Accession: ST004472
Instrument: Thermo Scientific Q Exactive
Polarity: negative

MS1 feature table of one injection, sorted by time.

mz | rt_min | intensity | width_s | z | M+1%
102.019 | 7.83 | 1.3e5 | 26 | - | -
435.489 | 7.84 | 6.1e5 | 42 | - | -
606.993 | 7.84 | 1.4e5 | 31 | - | -
498.990 | 7.84 | 9.4e5 | 39 | - | -
411.983 | 7.84 | 7.8e5 | 42 | - | -
837.339 | 7.84 | 3.5e5 | 39 | - | -
443.990 | 7.84 | 3.2e5 | 28 | - | -
839.003 | 7.84 | 2.6e5 | 37 | - | -
447.984 | 7.84 | 1.7e5 | 15 | - | -
836.507 | 7.85 | 1.7e5 | 22 | - | -
696.331 | 7.85 | 1.3e5 | 25 | - | -
305.067 | 7.85 | 1.3e5 | 26 | - | -
143.028 | 7.86 | 1.4e5 | 19 | - | -
231.992 | 7.90 | 5.2e5 | 9 | - | -
144.066 | 7.90 | 1.6e5 | 13 | - | -
152.002 | 7.90 | 4.1e5 | 7 | - | -
224.007 | 7.90 | 2.2e5 | 34 | - | -
145.050 | 7.90 | 1.8e5 | 19 | - | -
216.981 | 7.91 | 9.2e5 | 8 | 1 | 8
258.921 | 7.91 | 1.8e5 | 6 | - | -
79.957 | 7.91 | 1.5e5 | 21 | - | -
137.024 | 7.91 | 1.5e5 | 11 | - | -
74.024 | 7.91 | 1.3e5 | 3 | - | -
198.954 | 7.91 | 2.7e5 | 9 | - | -
256.039 | 7.91 | 2.1e5 | 7 | - | -
171.004 | 7.91 | 2.0e5 | 33 | - | -
222.010 | 7.92 | 1.7e5 | 25 | - | -
226.004 | 7.92 | 1.3e5 | 10 | - | -
77.015 | 7.92 | 1.3e5 | 58 | - | -
326.110 | 7.93 | 3.5e5 | 9 | - | -
330.919 | 7.93 | 2.7e5 | 5 | 1 | 25
282.007 | 7.93 | 1.3e5 | 7 | - | -
128.892 | 7.93 | 1.9e5 | 12 | - | -
137.986 | 7.93 | 1.6e5 | 7 | - | -
108.902 | 7.93 | 1.3e5 | 13 | - | -
140.986 | 7.94 | 5.8e5 | 3 | - | -
96.922 | 7.94 | 2.1e5 | 55 | - | -
312.908 | 7.94 | 1.5e5 | 6 | 1 | 31
130.889 | 7.95 | 2.1e5 | 8 | - | -
208.934 | 7.95 | 7.3e5 | 6 | - | -
190.037 | 7.95 | 6.0e5 | 21 | 1 | 8
210.931 | 7.95 | 3.0e5 | 5 | - | -
115.003 | 7.95 | 1.4e5 | 50 | - | -
234.048 | 7.95 | 1.4e5 | 12 | - | -
115.040 | 7.96 | 5.7e5 | 59 | - | -
88.004 | 7.96 | 2.1e5 | 38 | - | -
632.300 | 7.96 | 1.8e5 | 10 | - | -
92.034 | 7.96 | 1.8e5 | 56 | - | -
168.066 | 7.96 | 5.1e5 | 12 | 1 | 10
162.839 | 7.96 | 4.6e5 | 2 | - | -
74.024 | 7.96 | 1.9e5 | 27 | - | -
90.019 | 7.96 | 1.7e5 | 24 | - | -
160.842 | 7.97 | 5.5e5 | 1 | - | -
118.041 | 7.97 | 2.0e5 | 28 | - | -
94.965 | 7.97 | 1.8e5 | 12 | - | -
183.060 | 7.97 | 1.8e5 | 18 | - | -
164.836 | 7.97 | 1.4e5 | 3 | - | -
325.107 | 7.97 | 1.3e5 | 7 | - | -
96.969 | 7.97 | 2.2e5 | 21 | - | -
136.051 | 7.97 | 1.4e5 | 16 | - | -
319.139 | 7.99 | 1.8e5 | 12 | - | -
413.104 | 7.99 | 1.8e5 | 11 | - | -
99.009 | 7.99 | 1.3e5 | 7 | - | -
191.082 | 7.99 | 7.9e5 | 7 | 1 | 11
195.010 | 7.99 | 2.2e5 | 13 | - | -
130.996 | 8.00 | 2.2e5 | 24 | - | -
193.013 | 8.00 | 6.6e5 | 14 | - | -
411.107 | 8.00 | 5.2e5 | 11 | 1 | 20
114.031 | 8.00 | 2.9e5 | 16 | - | -
158.040 | 8.00 | 1.5e5 | 17 | - | -
141.980 | 8.01 | 2.7e5 | 11 | - | -
86.024 | 8.01 | 1.5e5 | 75 | - | -
129.019 | 8.02 | 8.1e5 | 16 | 1 | 7
276.977 | 8.02 | 3.5e5 | 9 | - | -
261.088 | 8.02 | 2.0e5 | 8 | 1 | 19
278.975 | 8.02 | 1.2e5 | 10 | - | -
235.072 | 8.03 | 8.8e5 | 6 | 1 | 12
214.072 | 8.03 | 2.5e5 | 7 | - | -
272.034 | 8.03 | 2.3e5 | 11 | 1 | 18
85.029 | 8.03 | 2.3e5 | 54 | - | -
366.141 | 8.03 | 2.1e5 | 5 | 1 | 17
146.024 | 8.03 | 1.4e5 | 90 | - | -
155.911 | 8.03 | 5.3e5 | 11 | 1 | 17
116.972 | 8.03 | 4.1e5 | 52 | - | -
115.076 | 8.03 | 3.9e5 | 60 | - | -
128.999 | 8.03 | 3.2e5 | 25 | - | -
205.050 | 8.03 | 2.6e5 | 14 | - | -
130.957 | 8.03 | 2.0e5 | 25 | - | -
195.088 | 8.03 | 1.6e5 | 11 | - | -
132.012 | 8.04 | 8.1e5 | 15 | - | -
142.998 | 8.04 | 7.6e5 | 23 | - | -
224.067 | 8.04 | 4.9e5 | 22 | - | -
194.045 | 8.04 | 3.6e5 | 20 | 1 | 11
227.067 | 8.04 | 3.4e5 | 11 | 1 | 11
150.056 | 8.04 | 2.9e5 | 15 | - | -
192.030 | 8.04 | 2.4e5 | 17 | - | -
148.040 | 8.04 | 2.3e5 | 19 | - | -
173.009 | 8.04 | 2.2e5 | 21 | - | -
213.051 | 8.04 | 1.4e5 | 21 | - | -
186.924 | 8.04 | 1.4e5 | 10 | - | -
293.078 | 8.04 | 3.3e5 | 7 | - | -
329.152 | 8.04 | 2.6e5 | 14 | - | -
191.019 | 8.04 | 2.2e5 | 15 | - | -
71.013 | 8.04 | 2.0e5 | 60 | - | -
189.034 | 8.04 | 1.3e5 | 6 | - | -
208.985 | 8.05 | 6.6e5 | 21 | 1 | 7
297.031 | 8.05 | 3.0e5 | 9 | - | -
135.894 | 8.05 | 2.2e5 | 25 | - | -
321.112 | 8.05 | 1.8e5 | 7 | - | -
305.056 | 8.05 | 5.0e5 | 18 | 1 | 19
243.098 | 8.05 | 2.4e5 | 11 | - | -
228.993 | 8.06 | 8.6e5 | 23 | 1 | 7
220.032 | 8.06 | 2.5e5 | 15 | - | -
170.024 | 8.06 | 1.6e5 | 8 | - | -
225.051 | 8.06 | 1.3e5 | 15 | - | -
258.055 | 8.06 | 9.9e5 | 22 | 1 | 11
283.264 | 8.06 | 7.5e5 | 161 | - | -
294.032 | 8.06 | 4.5e5 | 19 | 1 | 15
226.012 | 8.06 | 2.5e5 | 25 | - | -
118.969 | 8.06 | 1.4e5 | 48 | - | -
341.032 | 8.07 | 3.3e5 | 16 | - | -
246.056 | 8.07 | 2.5e5 | 28 | - | -
136.891 | 8.07 | 6.1e5 | 24 | - | -
87.045 | 8.07 | 4.6e5 | 64 | - | -
287.964 | 8.07 | 3.5e5 | 8 | - | -
343.029 | 8.07 | 1.3e5 | 14 | - | -
106.041 | 8.08 | 1.3e5 | 6 | - | -
80.965 | 8.10 | 1.9e5 | 14 | - | -
284.267 | 8.10 | 1.6e5 | 81 | - | -
375.131 | 8.11 | 1.5e5 | 15 | - | -
210.950 | 8.12 | 9.5e5 | 23 | - | -
274.002 | 8.12 | 1.6e5 | 11 | - | -
211.946 | 8.12 | 1.1e6 | 25 | - | -
225.026 | 8.12 | 2.3e5 | 28 | - | -
256.236 | 8.12 | 2.2e5 | 85 | - | -
435.151 | 8.12 | 1.5e5 | 14 | 1 | 22
101.061 | 8.15 | 5.0e5 | 56 | - | -
85.999 | 8.15 | 4.9e5 | 53 | - | -
223.029 | 8.15 | 2.4e5 | 31 | - | -
197.042 | 8.16 | 1.3e5 | 15 | - | -
211.953 | 8.16 | 1.4e5 | 17 | - | -
197.808 | 8.18 | 4.5e5 | 11 | - | -
195.810 | 8.18 | 2.9e5 | 4 | - | -
373.034 | 8.18 | 1.6e5 | 13 | - | -
199.805 | 8.19 | 1.8e5 | 11 | - | -
129.092 | 8.22 | 2.3e5 | 207 | - | -
321.051 | 8.22 | 1.8e5 | 28 | - | -
130.087 | 8.24 | 4.7e5 | 57 | - | -
73.029 | 8.25 | 9.7e5 | 61 | 1 | 4
94.980 | 8.25 | 8.3e5 | 56 | - | -
236.004 | 8.29 | 1.6e5 | 44 | - | -
155.009 | 8.29 | 8.5e5 | 11 | 1 | 6
632.300 | 8.30 | 2.7e5 | 13 | 1 | 38
249.098 | 8.30 | 1.5e5 | 8 | - | -
111.020 | 8.31 | 5.2e5 | 13 | - | -
273.066 | 8.33 | 5.1e5 | 27 | - | -
171.139 | 8.33 | 3.4e5 | 322 | - | -
250.048 | 8.33 | 1.6e5 | 33 | - | -
239.987 | 8.33 | 1.6e5 | 9 | - | -
336.062 | 8.33 | 1.6e5 | 25 | - | -
254.015 | 8.34 | 5.3e5 | 45 | - | -
156.018 | 8.34 | 1.7e5 | 35 | - | -
309.043 | 8.35 | 3.0e5 | 26 | - | -
106.041 | 8.35 | 1.4e5 | 2 | - | -
130.051 | 8.39 | 8.0e5 | 10 | - | -
88.997 | 8.40 | 2.1e5 | 10 | - | -
103.006 | 8.40 | 1.3e5 | 4 | - | -
74.024 | 8.42 | 1.6e5 | 7 | - | -
276.066 | 8.43 | 2.2e5 | 9 | - | -
89.052 | 8.46 | 2.2e5 | 3 | - | -
176.002 | 8.47 | 2.4e5 | 10 | - | -
83.025 | 8.48 | 4.8e5 | 60 | - | -
90.027 | 8.48 | 5.1e5 | 18 | - | -
162.042 | 8.48 | 3.5e5 | 24 | - | -
127.001 | 8.49 | 1.5e5 | 69 | - | -
307.112 | 8.49 | 2.2e5 | 8 | 1 | 17
124.984 | 8.50 | 5.0e5 | 20 | - | -
138.019 | 8.50 | 4.1e5 | 58 | - | -
74.024 | 8.50 | 1.3e5 | 5 | - | -
267.095 | 8.50 | 3.0e5 | 13 | 1 | 10
103.006 | 8.50 | 2.7e5 | 6 | - | -
185.043 | 8.51 | 1.8e5 | 12 | 1 | 15
103.074 | 8.58 | 2.4e5 | 4 | - | -
174.017 | 8.65 | 2.1e5 | 11 | - | -
164.138 | 8.67 | 2.1e5 | 3 | - | -
164.003 | 8.67 | 1.8e5 | 2 | - | -
99.009 | 8.67 | 3.7e5 | 15 | - | -
151.026 | 8.68 | 5.8e5 | 9 | 1 | 7
144.103 | 8.70 | 2.3e5 | 22 | - | -
197.808 | 8.71 | 2.9e5 | 1 | - | -
195.810 | 8.71 | 2.1e5 | 1 | - | -
235.953 | 8.72 | 1.3e5 | 27 | - | -
164.003 | 8.72 | 3.3e5 | 2 | - | -
197.808 | 8.73 | 4.4e5 | 4 | - | -
195.810 | 8.73 | 3.6e5 | 4 | - | -
199.805 | 8.73 | 2.1e5 | 3 | - | -
160.842 | 8.73 | 1.5e5 | 4 | - | -
162.839 | 8.73 | 1.5e5 | 4 | - | -
267.073 | 8.74 | 3.5e5 | 29 | - | -
121.944 | 8.74 | 2.0e5 | 86 | - | -
119.947 | 8.75 | 6.0e5 | 52 | - | -
164.137 | 8.75 | 3.0e5 | 4 | - | -
186.103 | 8.78 | 3.5e5 | 238 | - | -
130.051 | 8.78 | 3.0e5 | 10 | - | -
218.205 | 8.78 | 2.3e5 | 4 | - | -
201.088 | 8.78 | 1.5e5 | 7 | - | -
164.002 | 8.80 | 2.8e5 | 2 | 1 | 20
88.040 | 8.80 | 3.6e5 | 4 | - | -
217.997 | 8.81 | 2.0e5 | 2 | - | -
74.024 | 8.81 | 1.3e5 | 5 | - | -
389.290 | 8.82 | 1.6e5 | 166 | - | -
219.077 | 8.83 | 2.1e5 | 16 | - | -
197.808 | 8.84 | 3.4e5 | 1 | - | -
171.102 | 8.84 | 1.7e5 | 236 | - | -
227.201 | 8.84 | 1.4e5 | 78 | - | -
364.123 | 8.86 | 2.3e5 | 8 | 1 | 22
322.077 | 8.87 | 8.6e5 | 9 | 1 | 10
321.080 | 8.87 | 2.1e5 | 9 | - | -
244.099 | 8.87 | 1.8e5 | 9 | - | -
225.025 | 8.87 | 1.4e5 | 3 | - | -
88.040 | 8.87 | 8.5e5 | 5 | - | -
197.808 | 8.87 | 5.4e5 | 2 | - | -
101.061 | 8.87 | 4.4e5 | 15 | 1 | 10
195.810 | 8.87 | 3.9e5 | 2 | - | -
199.805 | 8.87 | 2.6e5 | 2 | - | -
72.009 | 8.87 | 1.3e5 | 2 | - | -
445.199 | 8.88 | 4.9e5 | 6 | - | -
200.048 | 8.88 | 1.5e5 | 23 | - | -
334.020 | 8.88 | 1.4e5 | 10 | - | -
303.081 | 8.88 | 7.7e5 | 10 | - | -
400.054 | 8.88 | 1.3e5 | 10 | - | -
276.061 | 8.89 | 6.8e5 | 9 | 1 | 15
115.040 | 8.89 | 5.3e5 | 3 | - | -
119.035 | 8.89 | 3.7e5 | 6 | - | -
239.059 | 8.89 | 1.5e5 | 25 | - | -
446.203 | 8.89 | 1.4e5 | 4 | - | -
303.029 | 8.90 | 5.1e5 | 10 | - | -
300.106 | 8.90 | 2.8e5 | 8 | 1 | 16
459.195 | 8.90 | 1.4e5 | 5 | 1 | 25
164.139 | 8.90 | 7.4e5 | 9 | - | -
164.003 | 8.90 | 6.3e5 | 3 | - | -
115.076 | 8.91 | 3.3e5 | 1 | - | -
164.141 | 8.92 | 5.0e5 | 4 | 1 | 14
73.029 | 8.93 | 7.1e5 | 14 | - | -
88.040 | 8.93 | 6.5e5 | 4 | - | -
218.210 | 8.94 | 3.9e5 | 5 | - | -
142.066 | 8.94 | 1.4e5 | 20 | - | -
115.040 | 8.94 | 5.5e5 | 3 | - | -
148.048 | 8.95 | 2.7e5 | 12 | - | -
87.045 | 8.97 | 3.7e5 | 9 | - | -
181.073 | 8.97 | 1.4e5 | 8 | - | -
142.020 | 8.97 | 3.9e5 | 57 | - | -
115.040 | 8.98 | 5.5e5 | 38 | - | -
217.997 | 8.98 | 1.7e5 | 6 | - | -
203.173 | 8.98 | 1.4e5 | 8 | - | -
83.025 | 8.99 | 3.9e5 | 5 | - | -
218.003 | 8.99 | 2.6e5 | 4 | - | -
116.050 | 9.00 | 4.1e5 | 23 | - | -
285.085 | 9.00 | 1.9e5 | 22 | - | -
157.087 | 9.00 | 1.5e5 | 259 | - | -
329.151 | 9.00 | 1.4e5 | 19 | - | -
115.076 | 9.00 | 3.7e5 | 8 | - | -
118.066 | 9.00 | 1.3e5 | 21 | - | -
166.078 | 9.01 | 3.0e5 | 25 | - | -
158.061 | 9.01 | 2.7e5 | 24 | - | -
194.045 | 9.01 | 1.9e5 | 10 | - | -
164.004 | 9.02 | 9.6e5 | 3 | - | -
165.069 | 9.03 | 3.1e5 | 26 | - | -
72.009 | 9.03 | 1.3e5 | 5 | - | -
247.078 | 9.03 | 1.4e5 | 20 | - | -
199.037 | 9.04 | 5.4e5 | 7 | 1 | 7
261.041 | 9.04 | 2.0e5 | 16 | - | -
134.047 | 9.04 | 4.7e5 | 17 | 1 | 7
119.050 | 9.04 | 1.5e5 | 24 | - | -
83.025 | 9.05 | 3.6e5 | 3 | - | -
92.928 | 9.05 | 3.6e5 | 29 | - | -
119.035 | 9.06 | 9.8e5 | 29 | 1 | 6
246.074 | 9.06 | 9.5e5 | 27 | - | -
235.953 | 9.07 | 5.0e5 | 29 | - | -
260.059 | 9.07 | 3.6e5 | 29 | - | -
144.045 | 9.07 | 1.6e5 | 53 | - | -
286.911 | 9.07 | 1.4e5 | 28 | - | -
103.040 | 9.08 | 3.9e5 | 6 | - | -
222.030 | 9.08 | 3.4e5 | 29 | - | -
166.075 | 9.08 | 2.7e5 | 27 | - | -
351.132 | 9.08 | 1.8e5 | 15 | - | -
164.003 | 9.09 | 8.1e5 | 2 | - | -
130.038 | 9.09 | 5.6e5 | 4 | - | -
236.004 | 9.09 | 1.4e5 | 36 | - | -
164.140 | 9.11 | 7.8e5 | 4 | 1 | 12
119.947 | 9.11 | 5.5e5 | 21 | - | -
83.025 | 9.11 | 3.7e5 | 3 | - | -
115.076 | 9.11 | 3.6e5 | 4 | - | -
105.989 | 9.12 | 6.9e5 | 97 | - | -
130.134 | 9.13 | 9.2e5 | 2 | 1 | 6
83.025 | 9.15 | 4.0e5 | 3 | - | -
74.024 | 9.15 | 1.6e5 | 3 | - | -
115.076 | 9.16 | 3.5e5 | 4 | - | -
138.019 | 9.16 | 4.1e5 | 16 | 1 | 9
130.133 | 9.16 | 3.9e5 | 1 | - | -
218.000 | 9.17 | 1.8e5 | 7 | - | -
101.061 | 9.17 | 3.9e5 | 3 | - | -
164.140 | 9.19 | 6.6e5 | 4 | 1 | 10
134.047 | 9.20 | 5.0e5 | 70 | - | -
143.071 | 9.20 | 1.6e5 | 255 | - | -
164.004 | 9.20 | 6.2e5 | 4 | 1 | 10
101.061 | 9.20 | 3.9e5 | 6 | - | -
302.106 | 9.21 | 4.1e5 | 21 | - | -
115.076 | 9.21 | 3.1e5 | 2 | - | -
271.047 | 9.21 | 2.4e5 | 11 | - | -
83.025 | 9.22 | 4.2e5 | 4 | - | -
317.148 | 9.22 | 2.0e5 | 19 | - | -
164.138 | 9.24 | 5.0e5 | 4 | - | -
209.949 | 9.24 | 3.9e5 | 20 | - | -
137.035 | 9.25 | 2.8e5 | 8 | - | -
152.996 | 9.25 | 1.9e5 | 8 | - | -
260.023 | 9.25 | 1.8e5 | 9 | - | -
93.046 | 9.25 | 1.4e5 | 7 | - | -
119.947 | 9.26 | 4.4e5 | 2 | - | -
167.013 | 9.26 | 1.9e5 | 8 | - | -
119.947 | 9.28 | 5.1e5 | 1 | - | -
138.019 | 9.28 | 4.5e5 | 7 | - | -
142.020 | 9.28 | 4.3e5 | 32 | - | -
164.139 | 9.29 | 4.0e5 | 4 | - | -
83.025 | 9.30 | 4.9e5 | 4 | - | -
74.024 | 9.30 | 4.2e5 | 6 | - | -
215.103 | 9.31 | 3.3e5 | 8 | 1 | 11
180.981 | 9.31 | 1.9e5 | 7 | - | -
83.025 | 9.32 | 4.7e5 | 2 | - | -
74.024 | 9.33 | 4.9e5 | 2 | - | -
208.934 | 9.33 | 5.4e5 | 29 | - | -
196.994 | 9.33 | 2.5e5 | 27 | - | -
173.004 | 9.34 | 4.7e5 | 28 | - | -
138.019 | 9.34 | 4.2e5 | 3 | - | -
103.040 | 9.34 | 4.1e5 | 13 | - | -
164.005 | 9.34 | 3.2e5 | 3 | - | -
200.023 | 9.34 | 3.2e5 | 26 | - | -
224.165 | 9.34 | 4.8e5 | 20 | - | -
119.947 | 9.34 | 4.2e5 | 4 | - | -
202.025 | 9.34 | 2.2e5 | 31 | - | -
165.022 | 9.34 | 1.5e5 | 15 | - | -
74.024 | 9.35 | 4.2e5 | 5 | - | -
168.066 | 9.35 | 2.5e5 | 26 | - | -
139.984 | 9.35 | 1.6e5 | 16 | - | -
116.972 | 9.36 | 2.8e5 | 44 | - | -
85.999 | 9.36 | 5.9e5 | 43 | - | -
138.019 | 9.36 | 4.4e5 | 55 | - | -
124.984 | 9.36 | 2.7e5 | 29 | - | -
191.019 | 9.36 | 2.4e5 | 34 | - | -
210.931 | 9.36 | 2.2e5 | 29 | - | -
112.985 | 9.36 | 1.5e5 | 94 | - | -
250.981 | 9.37 | 2.2e5 | 25 | - | -
83.025 | 9.37 | 5.1e5 | 2 | - | -
103.040 | 9.37 | 4.3e5 | 14 | - | -
272.099 | 9.37 | 3.0e5 | 15 | 1 | 16
116.071 | 9.38 | 3.1e5 | 139 | - | -
278.000 | 9.38 | 3.5e5 | 24 | - | -
215.065 | 9.38 | 3.1e5 | 11 | - | -
164.003 | 9.38 | 2.0e5 | 9 | - | -
215.014 | 9.38 | 1.7e5 | 18 | - | -
121.014 | 9.38 | 1.3e5 | 21 | - | -
336.148 | 9.39 | 1.9e5 | 9 | - | -
175.001 | 9.40 | 2.1e5 | 27 | - | -
172.957 | 9.40 | 3.7e5 | 29 | - | -
156.990 | 9.41 | 5.8e5 | 82 | - | -
188.046 | 9.41 | 3.6e5 | 15 | - | -
164.139 | 9.41 | 2.6e5 | 6 | - | -
87.020 | 9.41 | 1.8e5 | 14 | - | -
221.030 | 9.41 | 1.5e5 | 15 | - | -
250.111 | 9.41 | 1.1e6 | 12 | 1 | 9
101.024 | 9.41 | 3.9e5 | 4 | - | -
154.947 | 9.41 | 2.2e5 | 26 | - | -
286.088 | 9.41 | 2.1e5 | 12 | - | -
120.016 | 9.41 | 1.7e5 | 60 | - | -
217.003 | 9.42 | 4.4e5 | 33 | - | -
100.004 | 9.42 | 1.4e5 | 101 | - | -
180.041 | 9.42 | 1.3e5 | 25 | - | -
203.023 | 9.42 | 3.0e5 | 32 | - | -
103.003 | 9.42 | 1.4e5 | 43 | - | -
119.035 | 9.43 | 7.8e5 | 7 | - | -
83.025 | 9.43 | 5.5e5 | 4 | - | -
102.019 | 9.43 | 1.6e5 | 9 | - | -
343.172 | 9.43 | 1.2e5 | 8 | - | -
147.045 | 9.44 | 6.1e5 | 5 | - | -
164.139 | 9.44 | 1.8e5 | 11 | - | -
145.025 | 9.44 | 2.0e5 | 7 | - | -
141.070 | 9.44 | 1.3e5 | 7 | - | -
74.024 | 9.46 | 2.6e5 | 6 | - | -
199.055 | 9.46 | 2.2e5 | 8 | - | -
190.036 | 9.46 | 1.7e5 | 18 | - | -
236.977 | 9.46 | 1.9e5 | 5 | - | -
71.013 | 9.46 | 1.7e5 | 38 | - | -
173.009 | 9.47 | 1.7e5 | 26 | - | -
344.098 | 9.47 | 5.8e5 | 6 | 1 | 17
129.039 | 9.47 | 5.7e5 | 5 | - | -
88.004 | 9.47 | 2.7e5 | 11 | - | -
188.075 | 9.47 | 2.7e5 | 7 | - | -
259.073 | 9.47 | 2.1e5 | 8 | - | -
286.141 | 9.47 | 1.4e5 | 6 | - | -
196.061 | 9.48 | 5.9e5 | 7 | 1 | 11
